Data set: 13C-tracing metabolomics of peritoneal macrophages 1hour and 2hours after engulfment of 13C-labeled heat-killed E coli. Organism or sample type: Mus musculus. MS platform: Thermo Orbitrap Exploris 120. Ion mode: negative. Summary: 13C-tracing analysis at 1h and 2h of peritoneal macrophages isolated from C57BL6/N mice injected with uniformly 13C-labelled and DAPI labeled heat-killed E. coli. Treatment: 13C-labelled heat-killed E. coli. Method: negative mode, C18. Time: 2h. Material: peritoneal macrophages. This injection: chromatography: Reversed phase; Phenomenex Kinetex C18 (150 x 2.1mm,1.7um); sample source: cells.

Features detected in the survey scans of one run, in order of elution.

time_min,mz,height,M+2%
2.25,257.212,2.7e5,-
2.25,735.980,2.4e5,-
2.25,470.287,2.4e5,-
2.25,89.024,2.4e5,-
2.25,816.531,2.3e5,-
2.25,641.572,2.0e5,-
2.25,87.617,2.0e5,-
2.25,475.382,1.9e5,-
2.25,129.056,1.8e5,-
2.25,711.980,1.7e5,-
2.25,427.190,1.6e5,-
2.25,305.214,1.3e5,-
2.25,758.579,4.8e5,-
2.25,90.171,2.8e5,-
2.25,611.329,2.4e5,-
2.25,613.560,2.4e5,-
2.25,824.545,2.2e5,-
2.25,430.216,2.2e5,-
2.25,527.450,2.2e5,-
2.25,487.419,2.1e5,-
2.25,84.502,1.9e5,-
2.25,92.950,1.6e5,-
2.25,785.670,1.6e5,-
2.26,739.535,5.1e5,-
2.26,816.576,3.5e5,-
2.26,545.264,2.3e5,-
2.26,716.524,2.2e5,-
2.26,673.965,2.2e5,-
2.26,505.206,1.9e5,-
2.26,592.364,1.9e5,-
2.26,97.579,1.8e5,-
2.26,138.890,1.8e5,-
2.26,408.269,4.9e5,-
2.26,221.155,4.5e5,-
2.26,341.270,4.4e5,-
2.26,422.151,3.1e5,-
2.26,595.370,2.3e5,-
2.26,806.498,2.1e5,-
2.26,697.482,1.9e5,-
2.26,528.256,1.1e5,-
2.27,618.477,4.0e5,-
2.27,166.994,3.2e5,-
2.27,647.466,2.6e5,-
2.27,779.517,2.2e5,-
2.27,367.255,2.1e5,-
2.27,586.532,2.0e5,-
2.27,613.033,1.9e5,-
2.27,420.154,5.5e5,-
2.27,677.449,3.4e5,-
2.27,468.234,2.2e5,-
2.27,831.503,1.7e5,-
2.27,187.098,1.4e5,-
2.28,687.479,4.9e5,-
2.28,843.518,4.8e5,-
2.28,699.478,3.8e5,-
2.28,527.254,3.4e5,-
2.28,297.280,2.7e5,-
2.28,698.972,2.4e5,-
2.28,285.083,2.1e5,-
2.28,776.560,2.1e5,-
2.28,768.549,2.1e5,-
2.28,787.509,1.7e5,-
2.28,93.174,1.2e5,-
2.28,469.293,4.4e5,-
2.28,491.360,4.0e5,-
2.28,866.591,3.4e5,-
2.28,561.438,2.5e5,-
2.28,736.531,2.4e5,-
2.28,533.420,1.9e5,-
2.28,452.295,1.6e5,-
2.28,724.522,1.3e5,-
2.28,783.501,3.8e5,-
2.28,285.244,3.1e5,-
2.28,712.988,2.8e5,-
2.28,375.281,2.8e5,-
2.28,732.482,2.0e5,-
2.28,515.235,2.0e5,-
2.28,398.258,1.5e5,-
2.28,739.513,1.5e5,-
2.29,423.112,2.8e5,-
2.29,340.203,2.4e5,-
2.29,752.557,2.0e5,-
2.29,121.030,1.7e5,-
2.29,68.996,1.4e5,-
2.30,381.241,3.7e5,-
2.30,233.155,3.3e5,-
2.30,375.310,3.3e5,-
2.30,700.529,1.7e5,-
2.30,684.958,1.6e5,-
2.30,87.617,1.6e5,-
2.30,724.484,3.8e5,-
2.30,809.516,2.8e5,-
2.30,395.239,2.2e5,-
2.30,796.548,2.0e5,-
2.30,390.295,2.0e5,-
2.30,459.255,1.7e5,-
2.30,791.553,1.6e5,-
2.30,722.471,1.5e5,-
2.30,701.513,1.4e5,-
2.31,365.249,3.8e5,-
2.31,413.084,3.5e5,-
2.31,863.564,3.3e5,-
2.31,415.211,3.2e5,-
2.31,380.248,2.9e5,-
2.31,419.169,2.6e5,-
2.31,248.582,2.3e5,-
2.31,647.306,2.2e5,-
2.31,671.466,2.1e5,-
2.31,134.865,2.0e5,-
2.31,345.283,2.0e5,-
2.31,688.482,2.0e5,-
2.31,365.204,1.2e5,-
2.31,711.476,5.3e5,-
2.31,411.234,4.3e5,-
2.31,700.987,3.0e5,-
2.31,725.996,2.2e5,-
2.31,91.317,1.7e5,-
2.31,749.589,1.6e5,-
2.31,85.294,1.1e5,-
2.32,763.532,3.6e5,-
2.32,907.534,2.9e5,-
2.32,87.504,2.7e5,-
2.32,413.231,2.5e5,-
2.32,816.531,2.0e5,-
2.32,671.949,2.0e5,-
2.32,587.356,1.7e5,-
2.32,382.263,1.7e5,-
2.32,589.470,1.4e5,-
2.32,83.025,4.6e5,-
2.32,736.485,2.1e5,-
2.32,674.469,1.7e5,-
2.32,409.262,1.6e5,-
2.32,339.236,1.5e5,-
2.33,604.959,4.2e5,-
2.33,137.941,3.2e5,-
2.33,227.202,1.3e5,-
2.33,545.238,1.2e5,-
2.33,443.268,1.4e5,-
2.33,685.461,3.0e5,-
2.33,187.098,2.7e5,-
2.33,458.261,2.1e5,-
2.33,91.317,2.0e5,-
2.34,790.553,5.2e5,-
2.34,365.279,3.8e5,-
2.34,697.463,3.4e5,-
2.34,87.009,3.0e5,-
2.34,695.465,1.9e5,-
2.34,171.103,1.7e5,-
2.34,482.334,1.5e5,-
2.34,471.274,1.3e5,-
2.34,312.172,4.8e5,-
2.34,383.257,3.1e5,-
2.34,95.280,2.5e5,-
2.35,185.028,5.1e5,-
2.35,160.038,1.8e5,-
2.35,638.985,1.4e5,-
2.35,331.284,3.0e5,-
2.35,98.171,1.9e5,-
2.35,596.348,1.6e5,-
2.35,305.216,1.6e5,-
2.35,295.228,1.5e5,-
2.36,291.200,3.9e5,-
2.36,680.471,2.7e5,-
2.36,93.021,2.3e5,-
2.36,763.511,2.3e5,-
2.36,88.004,1.8e5,-
2.36,129.056,1.4e5,-
2.36,327.180,1.2e5,-
2.36,684.957,2.4e5,-
2.36,101.024,2.2e5,-
2.36,161.022,1.8e5,-
2.36,66.010,1.7e5,-
2.36,284.268,1.4e5,-
2.37,723.981,5.4e5,-
2.37,369.268,4.8e5,-
2.37,517.261,4.5e5,-
2.37,909.550,4.5e5,-
2.37,565.245,4.1e5,-
2.37,687.980,3.8e5,-
2.37,614.358,3.4e5,-
2.37,699.980,3.4e5,-
2.37,807.502,2.8e5,-
2.37,293.180,2.7e5,-
2.37,586.532,2.3e5,-
2.37,606.380,1.9e5,-
2.37,392.284,1.6e5,-
2.37,649.304,1.0e5,-
2.37,710.471,5.3e5,-
2.37,593.874,3.7e5,-
2.37,794.571,3.0e5,-
2.37,251.096,2.9e5,-
2.37,697.965,2.8e5,-
2.37,543.481,2.8e5,-
2.37,677.449,2.6e5,-
2.37,91.317,2.4e5,-
2.37,673.464,2.3e5,-
2.37,492.192,2.2e5,-
2.37,439.256,2.1e5,-
2.37,748.569,2.0e5,-
2.37,824.545,2.0e5,-
2.37,817.578,1.8e5,-
2.37,216.854,1.8e5,-
2.37,738.508,1.7e5,-
2.37,586.362,1.7e5,-
2.37,430.215,1.6e5,-
2.37,674.973,1.5e5,-
2.37,93.824,1.3e5,-
2.37,752.557,1.0e5,-
2.37,213.186,4.9e5,-
2.37,585.528,3.5e5,-
2.37,367.246,3.3e5,-
2.37,165.019,3.2e5,-
2.37,493.188,3.0e5,-
2.37,130.957,2.6e5,-
2.37,338.237,2.2e5,-
2.37,872.553,2.1e5,-
2.37,674.486,2.0e5,-
2.37,390.329,1.9e5,-
2.37,669.298,1.6e5,-
2.37,587.356,1.5e5,-
2.37,779.571,1.5e5,-
2.38,155.002,4.3e5,-
2.38,746.512,4.0e5,-
2.38,699.497,2.5e5,-
2.38,393.312,2.5e5,-
2.38,748.989,2.5e5,-
2.38,266.151,2.1e5,-
2.38,848.650,2.0e5,-
2.38,740.538,1.9e5,-
2.38,603.352,1.6e5,-
2.38,507.191,1.6e5,-
2.38,602.357,1.5e5,-
2.38,601.524,1.5e5,-
2.38,404.139,1.5e5,-
2.38,475.382,1.4e5,-
2.38,739.513,1.4e5,-
2.38,307.205,3.0e5,-
2.38,455.278,2.9e5,-
2.38,725.493,2.3e5,-
2.38,673.562,2.3e5,-
2.38,419.133,1.6e5,-
2.38,279.047,1.1e5,-
2.39,745.503,4.8e5,-
2.39,335.236,2.8e5,-
2.39,698.470,2.7e5,-
2.39,726.544,1.6e5,-
2.39,561.438,1.6e5,-
2.39,518.262,1.1e5,-
2.39,826.596,9.3e4,-
2.39,365.249,4.8e5,-
2.39,445.247,4.3e5,-
2.39,402.142,3.3e5,-
2.39,455.268,1.8e5,-
2.39,128.035,1.4e5,-
2.39,448.187,1.1e5,-
2.39,85.294,1.0e5,-
2.39,160.937,9.5e4,-
2.40,157.123,1.8e5,-
2.40,149.995,1.6e5,-
2.40,735.479,2.9e5,-
2.40,346.171,2.3e5,-
2.40,678.454,1.6e5,-
2.40,756.530,1.6e5,-
2.40,701.538,1.4e5,-
2.40,112.999,1.2e5,-
2.41,337.143,3.8e5,-
2.41,871.534,2.8e5,-
2.41,333.220,1.3e5,-
2.41,723.479,4.8e5,-
2.41,97.328,4.6e5,-
2.41,523.217,3.3e5,-
2.41,820.562,1.9e5,-
2.41,147.959,1.3e5,-
2.42,369.268,4.7e5,-
2.42,864.574,1.6e5,-
2.42,785.515,1.2e5,-
2.42,269.212,2.3e5,-
2.42,255.088,1.6e5,-
2.42,126.905,1.2e5,-
2.42,447.236,5.2e5,-
2.42,369.301,4.9e5,-
2.42,298.156,2.0e5,-
2.42,178.067,1.8e5,-
2.42,649.304,1.7e5,-
2.42,779.517,1.5e5,-
2.42,698.973,1.5e5,-
2.43,525.201,5.5e5,-
2.43,751.547,4.8e5,-
2.43,399.252,3.5e5,-
2.43,91.317,2.8e5,-
2.43,483.041,2.5e5,-
2.43,382.263,2.1e5,-
2.43,713.492,2.1e5,-
2.43,792.576,1.6e5,-
2.43,305.192,1.5e5,-
2.43,187.098,1.3e5,-
2.43,641.573,1.1e5,-
2.43,114.949,1.1e5,-
2.43,349.091,1.1e5,-
2.43,128.010,4.2e5,-
2.43,180.034,2.1e5,-
2.43,305.216,1.4e5,-
2.43,417.208,1.1e5,-
2.44,735.980,2.3e5,-
2.44,225.186,2.2e5,-
2.44,673.965,1.9e5,-
2.44,701.538,1.8e5,-
2.44,365.240,1.8e5,-
2.44,470.287,1.4e5,-
2.44,389.255,1.3e5,-
2.44,100.934,1.1e5,-
2.44,273.075,1.0e5,-
2.44,71.014,2.9e5,-
2.44,138.890,2.0e5,-
2.44,68.996,1.9e5,-
2.44,629.497,1.8e5,-
2.44,701.512,1.6e5,-
2.44,160.911,1.6e5,-
2.44,748.988,1.5e5,-
2.44,94.925,1.2e5,-
2.44,759.501,1.2e5,-
2.44,479.117,1.1e5,-
2.45,537.383,4.6e5,-
2.45,94.981,3.0e5,-
2.45,134.897,2.9e5,-
2.45,110.976,2.4e5,-
2.45,121.030,2.0e5,-
2.45,409.262,1.2e5,-
2.45,125.900,1.1e5,-
2.45,797.554,1.0e5,-
2.45,129.056,9.8e4,-
2.45,699.981,2.9e5,-
2.45,526.203,2.0e5,-
2.45,602.357,1.7e5,-
2.45,216.854,1.2e5,-
2.46,724.987,2.3e5,-
2.46,519.258,8.1e4,-
2.46,436.283,3.0e5,-
2.46,447.244,2.9e5,-
2.46,912.569,2.6e5,-
2.46,793.558,1.6e5,-
2.46,236.096,2.9e5,-
2.46,408.269,2.7e5,-
2.46,509.342,2.7e5,-
2.46,402.144,2.3e5,-
2.46,757.525,1.8e5,-
2.46,419.133,1.7e5,-
2.46,523.341,1.7e5,-
2.46,684.957,1.6e5,-
2.46,649.304,1.5e5,-
2.46,518.280,1.4e5,-
2.46,87.617,7.5e4,-
2.47,365.279,4.5e5,-
2.47,769.503,4.4e5,-
2.47,845.555,3.5e5,-
2.47,505.206,3.0e5,-
2.47,736.987,2.7e5,-
2.47,180.034,2.1e5,-
2.47,536.406,1.7e5,-
2.47,795.573,1.4e5,-
2.47,278.050,1.4e5,-
2.47,775.548,1.4e5,-
2.47,686.470,1.2e5,-
2.47,593.259,1.1e5,-
2.47,159.942,9.9e4,-
2.47,445.247,4.9e5,-
2.47,525.374,1.5e5,-
2.47,147.959,1.1e5,-
2.47,313.165,1.0e5,-
2.47,371.317,9.9e4,-
2.48,241.073,2.8e5,-
2.48,469.293,2.3e5,-
2.48,389.335,2.1e5,-
2.48,821.647,2.0e5,-
2.48,161.022,1.6e5,-
2.48,778.576,1.5e5,-
2.48,404.138,1.1e5,-
2.48,91.317,3.1e5,-
2.48,201.958,2.9e5,-
2.48,248.973,2.0e5,-
2.48,751.587,1.7e5,-
2.48,327.180,1.4e5,-
2.49,509.386,2.5e5,-
2.49,674.485,2.4e5,-
2.49,430.216,1.9e5,-
2.49,883.533,1.7e5,-
2.49,686.972,1.7e5,-
2.49,289.070,1.6e5,-
2.49,566.247,1.5e5,-
2.49,127.341,1.4e5,-
2.49,726.545,1.3e5,-
2.49,450.297,1.1e5,-
2.49,678.453,1.1e5,-
2.49,380.247,1.0e5,-
2.49,173.046,1.0e5,-
2.49,841.573,1.4e5,-
2.49,383.317,1.4e5,-
2.49,603.352,1.3e5,-
2.49,725.493,1.2e5,-
2.49,161.914,1.2e5,-
